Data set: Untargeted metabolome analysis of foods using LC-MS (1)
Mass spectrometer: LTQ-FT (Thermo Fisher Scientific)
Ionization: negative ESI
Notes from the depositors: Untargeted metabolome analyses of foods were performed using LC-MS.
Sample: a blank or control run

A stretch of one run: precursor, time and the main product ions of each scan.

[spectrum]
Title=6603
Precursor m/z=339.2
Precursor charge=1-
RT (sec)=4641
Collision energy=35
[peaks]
183.0: 41
183.9: 5
184.9: 3
197.0: 6
224.8: 3
244.1: 4
271.3: 3
275.2: 3
291.0: 3
295.2: 4
321.2: 100
322.2: 4
323.2: 14
339.3: 9

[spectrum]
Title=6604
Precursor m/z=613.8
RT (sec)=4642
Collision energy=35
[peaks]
340.9: 37
397.4: 22
437.2: 12
491.5: 15
523.4: 19
550.4: 15
567.0: 13
568.2: 27
569.4: 23
578.0: 18
585.0: 17
595.4: 100
596.3: 17
613.8: 16

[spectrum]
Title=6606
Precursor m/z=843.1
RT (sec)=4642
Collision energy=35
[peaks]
286.4: 36
484.2: 23
485.3: 100
626.6: 22
718.5: 45
770.9: 31
774.4: 24
779.2: 25
796.8: 89
802.5: 27
804.7: 28
824.7: 71
833.3: 28
843.3: 34

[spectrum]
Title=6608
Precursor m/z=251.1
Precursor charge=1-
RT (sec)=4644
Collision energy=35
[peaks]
139.0: 3
141.1: 2
194.1: 3
195.0: 4
204.8: 4
207.1: 20
208.1: 9
209.3: 10
215.0: 6
222.3: 5
223.2: 12
233.3: 13
236.6: 2
251.0: 100

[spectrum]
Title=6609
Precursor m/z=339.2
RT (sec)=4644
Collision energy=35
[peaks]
183.0: 34
184.0: 4
239.0: 2
241.5: 3
267.0: 2
275.3: 3
291.2: 4
295.4: 4
311.2: 3
321.2: 100
322.0: 5
323.3: 10
339.2: 4

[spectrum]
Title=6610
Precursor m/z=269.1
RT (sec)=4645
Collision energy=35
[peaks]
92.9: 3
129.1: 4
132.0: 4
153.0: 3
185.2: 5
195.3: 3
197.1: 7
207.2: 35
211.2: 4
225.1: 22
227.1: 9
241.0: 4
242.2: 11
251.1: 100

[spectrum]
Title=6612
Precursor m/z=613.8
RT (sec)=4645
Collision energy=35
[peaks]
416.2: 37
482.4: 18
517.2: 34
544.5: 27
545.9: 18
550.2: 38
567.2: 94
567.9: 42
569.4: 21
571.7: 37
576.9: 44
582.1: 23
595.6: 100
603.7: 34

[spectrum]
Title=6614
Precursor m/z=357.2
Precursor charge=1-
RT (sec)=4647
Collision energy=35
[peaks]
229.4: 3
283.2: 3
285.3: 3
299.3: 3
311.2: 4
313.2: 4
321.5: 3
323.4: 7
339.3: 100
341.4: 15

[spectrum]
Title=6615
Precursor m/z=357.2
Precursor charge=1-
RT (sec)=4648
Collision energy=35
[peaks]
313.2: 3
315.1: 4
325.3: 6
341.3: 100
343.4: 4

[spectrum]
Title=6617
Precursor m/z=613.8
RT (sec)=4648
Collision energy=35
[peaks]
472.5: 20
484.5: 27
485.6: 12
513.2: 37
523.5: 31
528.8: 10
566.5: 26
567.3: 100
568.2: 21
569.9: 10
577.4: 66
590.4: 20
595.2: 25
596.2: 59

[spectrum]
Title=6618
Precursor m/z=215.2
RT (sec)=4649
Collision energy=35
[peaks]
92.9: 4
94.7: 8
111.0: 9
121.1: 5
128.9: 8
130.9: 19
135.0: 10
153.2: 33
169.2: 21
171.1: 35
187.1: 5
195.1: 22
197.1: 100
199.1: 13

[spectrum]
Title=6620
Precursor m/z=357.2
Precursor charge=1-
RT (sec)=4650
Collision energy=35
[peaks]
257.1: 4
263.4: 3
285.2: 3
297.3: 3
299.3: 4
311.1: 5
313.4: 5
323.3: 8
339.3: 100
340.8: 4
341.4: 21

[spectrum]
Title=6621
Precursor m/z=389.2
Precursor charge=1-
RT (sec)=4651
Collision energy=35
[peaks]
157.0: 12
219.1: 29
233.1: 22
243.1: 14
247.2: 20
261.2: 12
275.2: 20
289.3: 40
303.3: 29
343.4: 24
353.5: 13
371.3: 100
372.4: 34
373.5: 14

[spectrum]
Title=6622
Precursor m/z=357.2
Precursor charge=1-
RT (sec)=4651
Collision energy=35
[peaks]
271.4: 2
315.9: 4
325.4: 2
340.3: 9
341.3: 100
343.3: 10

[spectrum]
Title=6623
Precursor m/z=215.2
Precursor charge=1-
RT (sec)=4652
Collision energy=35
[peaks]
75.0: 8
92.7: 19
94.8: 4
143.0: 4
149.1: 2
153.1: 10
155.1: 16
169.1: 26
171.1: 55
185.0: 9
191.1: 6
195.1: 10
197.0: 100
199.1: 21

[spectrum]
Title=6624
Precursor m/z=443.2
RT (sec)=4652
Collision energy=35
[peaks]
183.2: 19
237.3: 20
253.4: 18
277.4: 53
353.3: 100
355.4: 18
365.3: 19
387.4: 30
397.1: 90
399.2: 45
401.2: 23
406.3: 37
425.5: 46
427.6: 18

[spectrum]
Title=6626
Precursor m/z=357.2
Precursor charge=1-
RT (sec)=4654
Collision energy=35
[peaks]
257.3: 3
263.2: 2
285.2: 4
295.4: 3
299.3: 3
311.1: 3
313.2: 3
313.9: 3
321.3: 2
323.3: 10
339.3: 100
341.3: 17

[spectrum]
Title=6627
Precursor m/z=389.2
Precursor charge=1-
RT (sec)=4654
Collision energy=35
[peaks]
205.0: 22
219.2: 28
233.2: 23
247.2: 20
261.2: 32
273.1: 18
275.3: 14
289.3: 32
301.2: 19
303.2: 19
315.3: 23
343.2: 18
371.2: 100
372.1: 29

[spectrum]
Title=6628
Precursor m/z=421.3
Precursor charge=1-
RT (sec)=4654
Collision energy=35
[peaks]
221.1: 11
273.1: 8
325.4: 33
337.1: 9
339.3: 29
341.3: 10
349.1: 9
355.6: 7
357.1: 100
367.6: 7
375.3: 9
377.1: 10
403.3: 86
407.2: 14

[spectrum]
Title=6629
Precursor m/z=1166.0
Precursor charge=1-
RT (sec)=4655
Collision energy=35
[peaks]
806.2: 2
1005.9: 100
1006.5: 8
1080.4: 4
1157.4: 2
1166.3: 3

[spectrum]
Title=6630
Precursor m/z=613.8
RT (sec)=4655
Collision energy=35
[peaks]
188.9: 29
327.3: 32
385.6: 52
437.1: 26
471.5: 49
486.6: 31
513.6: 39
526.0: 22
528.0: 27
567.1: 100
568.1: 29
568.7: 19
592.8: 29
594.6: 76

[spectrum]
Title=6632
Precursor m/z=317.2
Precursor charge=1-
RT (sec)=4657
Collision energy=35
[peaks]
299.2: 100
301.3: 2

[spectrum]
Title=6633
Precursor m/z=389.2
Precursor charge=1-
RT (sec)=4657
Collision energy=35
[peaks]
199.2: 11
219.0: 17
233.2: 19
247.2: 16
261.2: 30
275.3: 29
287.3: 15
289.2: 49
301.3: 20
303.3: 12
343.0: 15
353.2: 27
357.4: 11
371.2: 100

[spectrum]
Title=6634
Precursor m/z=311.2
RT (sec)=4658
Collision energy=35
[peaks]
183.0: 100
184.0: 13
197.1: 14
198.1: 5
213.0: 5
225.2: 5
239.1: 5
247.3: 8
249.1: 11
251.2: 4
267.2: 17
267.9: 6
293.2: 78
311.2: 19

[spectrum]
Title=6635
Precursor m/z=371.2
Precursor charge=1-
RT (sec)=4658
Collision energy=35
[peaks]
201.1: 3
257.1: 2
285.2: 3
313.3: 2
325.1: 2
327.3: 3
335.2: 5
343.2: 2
353.3: 100
355.2: 6
369.1: 3

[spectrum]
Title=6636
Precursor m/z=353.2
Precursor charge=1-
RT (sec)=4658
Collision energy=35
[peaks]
240.9: 3
259.3: 13
277.5: 2
283.3: 2
309.2: 3
317.1: 4
335.2: 100
336.1: 2
337.2: 21

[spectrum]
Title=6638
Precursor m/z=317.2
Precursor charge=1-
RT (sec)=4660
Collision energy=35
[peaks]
299.2: 100
301.3: 3

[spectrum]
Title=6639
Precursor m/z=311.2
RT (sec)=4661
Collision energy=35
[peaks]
183.0: 100
184.0: 10
197.0: 7
198.1: 4
213.1: 3
223.3: 6
224.9: 5
240.2: 3
247.3: 5
249.4: 15
267.2: 21
269.3: 4
293.2: 71
311.3: 15

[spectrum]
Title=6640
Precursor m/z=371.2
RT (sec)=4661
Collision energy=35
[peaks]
243.4: 3
257.1: 2
269.2: 3
277.2: 3
287.2: 3
309.2: 3
313.2: 3
325.3: 3
327.1: 7
329.2: 4
335.3: 10
339.3: 3
353.3: 100
355.4: 3

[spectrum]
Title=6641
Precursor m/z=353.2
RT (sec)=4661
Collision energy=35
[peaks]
185.2: 2
257.4: 3
259.3: 13
285.2: 4
307.1: 3
309.2: 6
317.3: 3
335.2: 100
336.3: 2
337.2: 20

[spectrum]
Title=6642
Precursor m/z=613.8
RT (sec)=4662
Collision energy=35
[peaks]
428.5: 28
455.5: 29
474.5: 35
505.6: 29
545.4: 43
567.8: 74
571.3: 28
576.5: 33
577.3: 30
578.4: 84
584.7: 42
595.2: 56
596.2: 100
604.1: 62

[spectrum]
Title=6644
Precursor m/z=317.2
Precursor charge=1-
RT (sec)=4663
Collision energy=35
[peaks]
299.2: 100
301.3: 4

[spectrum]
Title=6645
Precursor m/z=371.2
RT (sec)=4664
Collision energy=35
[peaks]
225.2: 3
325.2: 4
327.2: 5
335.2: 5
339.3: 3
353.3: 100

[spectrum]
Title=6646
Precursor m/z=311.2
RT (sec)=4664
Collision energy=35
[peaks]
169.9: 6
183.0: 100
184.0: 17
196.9: 24
211.1: 4
223.3: 5
239.2: 4
243.1: 8
249.3: 22
267.2: 18
269.4: 4
283.4: 7
293.3: 100
311.2: 27

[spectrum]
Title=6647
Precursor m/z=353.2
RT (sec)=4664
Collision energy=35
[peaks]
185.1: 4
257.2: 2
259.2: 9
277.4: 3
289.4: 4
307.9: 3
309.0: 8
309.8: 3
311.2: 3
317.1: 7
319.1: 2
335.3: 100
336.2: 2
337.3: 27

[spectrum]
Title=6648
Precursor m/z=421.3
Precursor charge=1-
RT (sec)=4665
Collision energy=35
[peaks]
154.8: 18
325.5: 50
337.4: 16
339.4: 30
343.2: 18
353.1: 18
357.3: 100
375.0: 95
375.6: 22
383.2: 29
385.3: 54
403.4: 68
404.2: 18
405.2: 30

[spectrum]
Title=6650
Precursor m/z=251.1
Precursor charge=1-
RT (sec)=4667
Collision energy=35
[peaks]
97.2: 3
174.1: 3
181.1: 3
183.2: 2
193.2: 4
207.1: 22
208.1: 2
209.2: 18
214.8: 8
222.1: 16
223.1: 16
233.1: 7
239.1: 2
251.1: 100

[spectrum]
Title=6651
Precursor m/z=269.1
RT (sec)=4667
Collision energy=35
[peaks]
97.0: 3
98.9: 3
129.1: 8
141.1: 6
142.1: 3
189.3: 4
196.9: 4
207.2: 21
211.1: 4
223.0: 4
225.3: 39
251.2: 100
254.1: 4
269.2: 3

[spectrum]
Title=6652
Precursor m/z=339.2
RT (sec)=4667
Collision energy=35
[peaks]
170.0: 3
183.1: 29
183.9: 2
197.0: 3
239.1: 2
244.1: 2
245.3: 3
271.4: 3
275.2: 2
295.2: 7
321.3: 100
322.0: 4
323.3: 19
339.0: 3

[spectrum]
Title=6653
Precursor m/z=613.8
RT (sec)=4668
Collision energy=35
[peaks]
385.9: 54
437.7: 44
444.3: 41
460.5: 44
540.8: 55
553.1: 39
567.4: 52
568.5: 43
569.5: 74
577.6: 46
586.0: 86
592.5: 91
595.0: 100
596.3: 58

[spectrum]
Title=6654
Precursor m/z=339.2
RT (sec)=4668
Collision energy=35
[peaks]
169.9: 3
183.0: 25
184.0: 4
197.0: 3
243.9: 2
270.9: 3
275.3: 2
291.3: 3
295.2: 8
303.5: 4
321.3: 100
322.7: 5
323.3: 18
339.4: 5

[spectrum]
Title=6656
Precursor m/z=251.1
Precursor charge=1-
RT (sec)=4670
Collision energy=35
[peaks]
95.8: 3
96.8: 4
169.2: 5
178.0: 4
183.2: 3
193.1: 4
207.1: 18
208.1: 11
209.3: 13
221.9: 3
223.2: 6
224.3: 8
233.2: 7
251.1: 100

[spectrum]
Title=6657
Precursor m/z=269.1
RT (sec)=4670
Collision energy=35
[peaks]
98.9: 4
128.9: 3
139.1: 9
167.2: 10
195.0: 11
207.1: 41
211.1: 5
223.2: 8
225.2: 46
233.1: 5
237.5: 4
241.3: 4
251.1: 100
253.1: 11

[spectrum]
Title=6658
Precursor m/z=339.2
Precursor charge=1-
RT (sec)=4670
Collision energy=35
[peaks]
183.1: 25
184.0: 3
197.0: 4
281.4: 2
294.8: 6
295.5: 4
321.3: 100
322.0: 5
323.3: 12
339.4: 7

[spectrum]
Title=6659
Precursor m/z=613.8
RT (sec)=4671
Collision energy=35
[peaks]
195.0: 13
382.3: 13
387.4: 13
399.2: 15
492.3: 17
524.9: 12
528.2: 21
555.0: 29
556.5: 15
567.0: 17
568.2: 30
575.3: 20
595.1: 100
596.5: 35

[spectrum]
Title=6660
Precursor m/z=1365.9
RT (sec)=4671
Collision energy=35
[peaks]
1206.2: 100
1338.8: 67
1366.2: 79

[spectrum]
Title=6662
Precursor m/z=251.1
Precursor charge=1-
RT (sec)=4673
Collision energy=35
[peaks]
96.9: 6
179.0: 4
183.1: 5
195.2: 9
206.4: 7
207.2: 15
208.2: 7
209.2: 32
210.9: 3
214.9: 12
222.0: 6
223.0: 25
233.0: 28
251.2: 100

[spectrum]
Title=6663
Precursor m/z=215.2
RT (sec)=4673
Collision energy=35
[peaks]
83.1: 19
92.8: 26
113.0: 6
125.0: 10
153.1: 16
157.1: 7
169.1: 72
171.2: 40
175.1: 9
179.1: 8
185.5: 12
187.0: 22
197.1: 100
199.0: 27

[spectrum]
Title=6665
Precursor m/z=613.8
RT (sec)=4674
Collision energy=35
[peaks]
297.5: 14
407.3: 19
413.4: 19
461.1: 31
530.1: 44
539.3: 16
561.8: 23
568.4: 42
577.1: 33
590.4: 41
595.0: 53
596.4: 100
604.6: 22
614.1: 13

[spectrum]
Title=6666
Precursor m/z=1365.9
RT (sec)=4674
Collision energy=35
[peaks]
988.0: 100

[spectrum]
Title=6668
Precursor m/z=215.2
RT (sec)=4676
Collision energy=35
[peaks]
74.9: 3
95.1: 7
100.0: 4
121.0: 16
153.0: 4
157.1: 9
169.1: 18
171.0: 44
187.0: 3
195.2: 7
197.1: 100
197.9: 2
199.1: 16

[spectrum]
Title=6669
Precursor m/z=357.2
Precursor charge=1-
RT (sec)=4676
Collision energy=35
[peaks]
201.1: 3
257.1: 3
263.4: 3
269.2: 3
270.9: 3
285.3: 3
311.1: 4
313.2: 5
323.2: 6
325.3: 3
339.3: 100
341.2: 18

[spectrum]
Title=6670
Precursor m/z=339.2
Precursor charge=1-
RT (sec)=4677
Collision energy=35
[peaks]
183.0: 25
183.9: 3
197.2: 3
198.2: 2
275.2: 2
277.2: 2
295.3: 7
311.2: 4
321.2: 100
322.2: 5
323.3: 16

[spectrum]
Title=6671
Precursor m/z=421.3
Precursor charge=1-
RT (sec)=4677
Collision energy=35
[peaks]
321.4: 20
325.4: 38
339.2: 20
341.2: 20
343.4: 29
353.4: 11
357.4: 53
374.4: 16
375.1: 17
377.2: 18
379.5: 12
386.1: 16
403.2: 100
412.1: 17

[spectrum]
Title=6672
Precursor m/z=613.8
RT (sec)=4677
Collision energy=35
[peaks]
270.2: 21
321.5: 49
331.3: 40
397.4: 22
443.0: 41
470.3: 39
516.0: 39
530.0: 25
551.3: 54
554.0: 21
568.1: 43
575.3: 27
589.2: 29
595.3: 100

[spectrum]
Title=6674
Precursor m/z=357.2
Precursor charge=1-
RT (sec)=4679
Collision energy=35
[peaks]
187.2: 2
229.1: 3
255.2: 2
283.1: 3
285.2: 4
311.2: 4
313.3: 6
315.2: 2
321.3: 2
323.2: 10
338.1: 2
339.3: 100
340.4: 4
341.3: 13

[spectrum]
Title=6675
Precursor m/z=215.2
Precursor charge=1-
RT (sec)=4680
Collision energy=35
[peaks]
71.0: 11
92.8: 12
97.3: 8
113.0: 10
121.0: 16
131.0: 23
153.2: 63
155.1: 28
169.1: 63
171.0: 32
180.2: 12
183.2: 14
185.4: 12
197.1: 100

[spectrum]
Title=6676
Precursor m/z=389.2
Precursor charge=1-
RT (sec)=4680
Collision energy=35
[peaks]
157.0: 9
219.1: 11
233.1: 12
247.2: 35
261.1: 71
273.2: 10
275.2: 36
289.2: 24
301.4: 36
303.3: 20
315.3: 21
353.4: 31
371.3: 100
372.2: 20

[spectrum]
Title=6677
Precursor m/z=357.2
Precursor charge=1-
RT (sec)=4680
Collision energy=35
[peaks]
313.3: 2
315.7: 2
325.3: 3
341.2: 100
341.9: 4
343.3: 8

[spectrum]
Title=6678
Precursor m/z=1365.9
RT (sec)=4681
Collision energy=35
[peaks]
1187.5: 100
1366.2: 57

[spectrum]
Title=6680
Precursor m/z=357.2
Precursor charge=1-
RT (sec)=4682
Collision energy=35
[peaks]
201.1: 4
243.3: 3
263.2: 3
271.2: 2
297.5: 2
299.4: 3
313.2: 5
321.3: 3
323.3: 8
325.3: 2
339.3: 100
341.3: 22

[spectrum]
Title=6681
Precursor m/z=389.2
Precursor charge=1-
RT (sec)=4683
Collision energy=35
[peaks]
172.8: 10
205.0: 10
219.1: 15
247.2: 36
261.3: 36
275.4: 18
289.3: 48
301.4: 11
303.4: 22
315.2: 21
343.0: 12
353.2: 12
371.3: 100
372.2: 13

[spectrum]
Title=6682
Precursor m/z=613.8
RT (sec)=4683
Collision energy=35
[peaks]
270.3: 38
315.2: 48
423.1: 42
454.2: 38
507.2: 48
509.5: 39
518.1: 32
530.4: 38
558.1: 38
563.3: 41
567.0: 73
579.4: 35
595.0: 100
605.4: 50

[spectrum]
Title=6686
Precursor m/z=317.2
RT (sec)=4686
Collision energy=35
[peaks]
299.3: 100
301.3: 3

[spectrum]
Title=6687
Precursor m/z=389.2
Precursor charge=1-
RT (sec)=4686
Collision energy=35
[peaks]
157.2: 6
171.3: 9
219.3: 7
247.2: 25
261.2: 21
275.1: 31
289.2: 42
301.2: 6
315.3: 7
343.1: 13
345.0: 11
353.1: 12
371.4: 100
379.5: 11

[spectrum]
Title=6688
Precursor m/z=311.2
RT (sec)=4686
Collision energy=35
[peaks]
170.1: 3
183.0: 100
184.0: 24
197.1: 12
198.0: 13
239.1: 3
240.2: 4
243.1: 4
247.1: 4
249.4: 6
267.3: 7
268.0: 4
293.2: 80
311.3: 14

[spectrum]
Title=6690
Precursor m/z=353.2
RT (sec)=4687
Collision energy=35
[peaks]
167.1: 4
183.1: 2
223.4: 4
243.1: 4
257.3: 4
259.3: 22
262.9: 9
285.3: 3
309.1: 13
311.1: 4
317.3: 3
335.2: 100
336.4: 4
337.4: 23

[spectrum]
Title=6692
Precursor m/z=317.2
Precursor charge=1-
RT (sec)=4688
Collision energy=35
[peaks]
299.3: 100
301.3: 3

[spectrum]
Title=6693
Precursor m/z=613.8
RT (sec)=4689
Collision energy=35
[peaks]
322.3: 17
388.1: 17
416.8: 23
514.4: 21
534.3: 21
551.3: 27
567.1: 100
569.4: 28
579.3: 17
580.3: 16
582.4: 26
595.1: 50
596.0: 38
604.4: 48

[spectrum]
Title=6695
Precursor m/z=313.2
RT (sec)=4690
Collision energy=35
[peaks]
185.0: 5
251.5: 2
253.0: 4
255.3: 8
267.2: 2
269.2: 25
283.4: 2
293.2: 4
294.9: 100
295.9: 4
297.2: 3
312.8: 7

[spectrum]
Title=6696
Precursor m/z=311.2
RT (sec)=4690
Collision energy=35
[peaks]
169.8: 4
182.9: 100
184.0: 19
197.2: 4
198.1: 10
209.1: 4
225.2: 5
241.3: 4
247.4: 8
249.3: 8
250.4: 5
267.0: 8
293.1: 94
311.3: 28

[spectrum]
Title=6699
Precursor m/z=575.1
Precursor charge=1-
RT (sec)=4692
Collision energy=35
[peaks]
457.3: 5
487.2: 2
501.2: 22
519.1: 4
529.1: 4
530.7: 18
531.3: 100

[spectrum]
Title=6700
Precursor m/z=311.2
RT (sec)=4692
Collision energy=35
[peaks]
183.0: 100
184.0: 25
197.0: 9
198.0: 5
211.1: 4
247.3: 5
249.3: 8
253.2: 6
265.2: 6
267.1: 21
269.2: 4
292.5: 6
293.3: 61
311.1: 21

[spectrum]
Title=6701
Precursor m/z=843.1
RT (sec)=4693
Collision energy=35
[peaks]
356.8: 15
485.1: 13
512.2: 50
530.9: 11
698.8: 14
709.5: 12
713.4: 16
777.5: 39
779.2: 89
783.9: 12
796.9: 100
824.4: 19
825.3: 89
843.1: 16

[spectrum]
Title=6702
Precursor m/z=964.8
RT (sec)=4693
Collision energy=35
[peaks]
439.3: 37
449.9: 9
806.1: 100
846.9: 9
857.4: 59
865.3: 57
876.2: 16
897.8: 16
900.2: 31
918.5: 31
919.2: 7
942.3: 22

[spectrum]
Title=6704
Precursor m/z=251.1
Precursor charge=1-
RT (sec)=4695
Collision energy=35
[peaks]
96.7: 5
125.0: 2
179.0: 3
181.1: 3
195.1: 2
205.9: 11
207.1: 33
209.2: 21
222.1: 13
223.2: 22
230.8: 6
232.8: 8
235.0: 5
251.1: 100

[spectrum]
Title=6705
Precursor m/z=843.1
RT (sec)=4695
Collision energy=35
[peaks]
315.0: 66
574.3: 20
631.9: 21
657.7: 57
758.1: 34
774.5: 87
779.5: 33
781.4: 26
789.5: 22
803.3: 21
819.3: 100
820.0: 23
824.8: 48
826.6: 54

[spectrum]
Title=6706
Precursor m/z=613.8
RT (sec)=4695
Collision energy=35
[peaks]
261.1: 16
463.8: 11
478.0: 23
485.3: 11
517.6: 42
526.5: 16
553.5: 16
567.2: 100
569.0: 17
570.0: 20
578.5: 44
595.5: 45
596.5: 15
604.9: 24

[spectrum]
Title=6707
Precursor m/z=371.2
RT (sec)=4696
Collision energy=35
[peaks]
259.1: 2
271.4: 3
299.2: 2
327.3: 7
335.5: 4
353.2: 100
355.3: 2

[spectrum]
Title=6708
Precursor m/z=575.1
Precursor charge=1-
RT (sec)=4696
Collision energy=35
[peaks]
267.0: 19
341.3: 19
373.8: 17
423.4: 20
445.3: 11
457.3: 26
487.3: 10
512.5: 19
514.9: 19
519.6: 40
531.1: 100
534.6: 18
556.3: 17
575.5: 49

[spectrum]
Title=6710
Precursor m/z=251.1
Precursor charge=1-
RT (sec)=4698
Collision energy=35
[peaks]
110.9: 2
122.9: 3
165.1: 4
195.2: 6
205.9: 8
207.0: 12
208.1: 5
209.0: 6
222.1: 8
223.0: 3
232.9: 14
235.2: 3
236.0: 4
251.1: 100

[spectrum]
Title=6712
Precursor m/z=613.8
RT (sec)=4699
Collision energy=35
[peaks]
399.2: 18
400.9: 14
458.9: 26
525.4: 16
527.1: 20
535.2: 58
551.8: 14
567.1: 100
576.0: 30
591.2: 41
593.4: 18
595.0: 59
604.6: 21
605.7: 33

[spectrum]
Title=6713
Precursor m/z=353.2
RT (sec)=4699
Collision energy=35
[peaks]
183.1: 7
187.2: 3
257.1: 3
259.2: 16
262.9: 3
303.0: 3
309.3: 13
310.2: 3
311.3: 5
317.3: 8
317.9: 6
335.2: 100
336.3: 5
337.2: 19

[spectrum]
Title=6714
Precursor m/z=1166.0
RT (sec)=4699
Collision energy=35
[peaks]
906.3: 10
969.7: 6
1006.1: 100
1089.6: 5

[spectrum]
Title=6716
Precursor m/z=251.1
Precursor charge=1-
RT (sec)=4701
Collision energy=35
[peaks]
135.3: 6
137.2: 3
138.8: 5
149.1: 3
195.3: 4
207.0: 17
208.2: 7
209.2: 12
211.3: 2
222.1: 9
223.1: 6
224.2: 3
233.2: 14
251.1: 100

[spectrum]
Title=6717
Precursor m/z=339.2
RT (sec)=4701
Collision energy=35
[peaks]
183.0: 22
184.1: 2
239.4: 2
271.3: 3
275.3: 4
291.4: 2
295.3: 7
321.3: 100
322.1: 4
323.3: 21
339.1: 4

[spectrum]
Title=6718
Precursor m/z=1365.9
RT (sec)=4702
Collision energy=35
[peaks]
1299.8: 100
1317.5: 28

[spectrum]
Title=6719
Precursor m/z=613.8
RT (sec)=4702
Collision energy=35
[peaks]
281.9: 15
312.1: 12
433.2: 17
525.2: 12
539.2: 16
542.5: 14
555.9: 23
567.4: 31
568.1: 40
569.8: 15
570.4: 20
595.4: 53
596.1: 100
605.1: 28

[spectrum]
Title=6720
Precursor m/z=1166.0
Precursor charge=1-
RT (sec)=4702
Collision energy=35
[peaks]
906.4: 3
1005.9: 100
1008.7: 5
1052.9: 17
1122.9: 3
1135.4: 3
1148.0: 9
1151.3: 2

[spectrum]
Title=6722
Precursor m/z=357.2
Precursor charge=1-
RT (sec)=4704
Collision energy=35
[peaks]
229.3: 2
269.1: 3
285.2: 3
295.2: 2
299.4: 3
301.3: 4
311.2: 5
313.4: 4
323.3: 8
339.3: 100
341.4: 13

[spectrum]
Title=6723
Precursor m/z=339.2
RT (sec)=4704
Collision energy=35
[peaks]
183.0: 42
184.0: 3
197.2: 5
210.9: 3
247.4: 3
271.3: 5
275.4: 4
291.3: 6
293.1: 5
295.3: 3
321.3: 100
322.0: 4
323.4: 21
339.2: 5
